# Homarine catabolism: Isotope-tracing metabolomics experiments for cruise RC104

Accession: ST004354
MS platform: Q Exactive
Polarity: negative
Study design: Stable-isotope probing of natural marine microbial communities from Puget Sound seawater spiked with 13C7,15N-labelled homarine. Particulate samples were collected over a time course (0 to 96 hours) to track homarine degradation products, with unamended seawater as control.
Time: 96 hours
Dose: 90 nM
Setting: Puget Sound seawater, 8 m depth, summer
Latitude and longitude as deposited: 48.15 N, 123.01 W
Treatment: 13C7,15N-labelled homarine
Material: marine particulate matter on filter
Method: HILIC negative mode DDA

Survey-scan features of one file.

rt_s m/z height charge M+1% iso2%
515 172.9759 4.8e4 - - -
515 238.9481 2.5e4 - - -
515 178.8144 2.4e4 - - -
515 146.0964 1.8e4 - - -
515 268.0707 1.7e4 - - -
515 117.0909 1.6e4 - - -
515 158.9553 1.5e4 - - -
517 131.0351 1.0e5 - - -
517 133.0507 9.6e4 - - -
517 86.0234 9.6e4 - - -
517 66.0084 7.7e4 - - -
517 186.0776 6.5e4 - - -
517 148.9607 5.0e4 - - -
517 108.0554 4.9e4 - - -
517 146.0712 4.7e4 - - -
517 144.0556 4.5e4 - - -
517 116.0241 3.4e4 - - -
517 198.0778 3.4e4 - - -
517 100.0391 3.0e4 - - -
517 187.0616 2.8e4 - - -
517 98.0346 2.8e4 - - -
517 110.0427 2.6e4 - - -
517 141.0658 2.6e4 - - -
517 165.0772 2.5e4 - - -
517 113.0343 2.5e4 - - -
517 93.0444 2.4e4 - - -
517 104.0241 2.3e4 - - -
517 67.0288 2.3e4 - - -
517 96.9104 2.2e4 - - -
517 138.0297 2.1e4 - - -
517 94.0285 2.1e4 - - -
517 206.9519 2.1e4 - - -
517 140.0454 2.1e4 - - -
517 89.0131 2.1e4 - - -
517 133.0589 2.0e4 - - -
517 127.0500 1.9e4 - - -
517 216.0883 1.8e4 - - -
517 158.0461 1.7e4 - - -
517 149.0538 1.6e4 - - -
517 122.0711 1.4e4 - - -
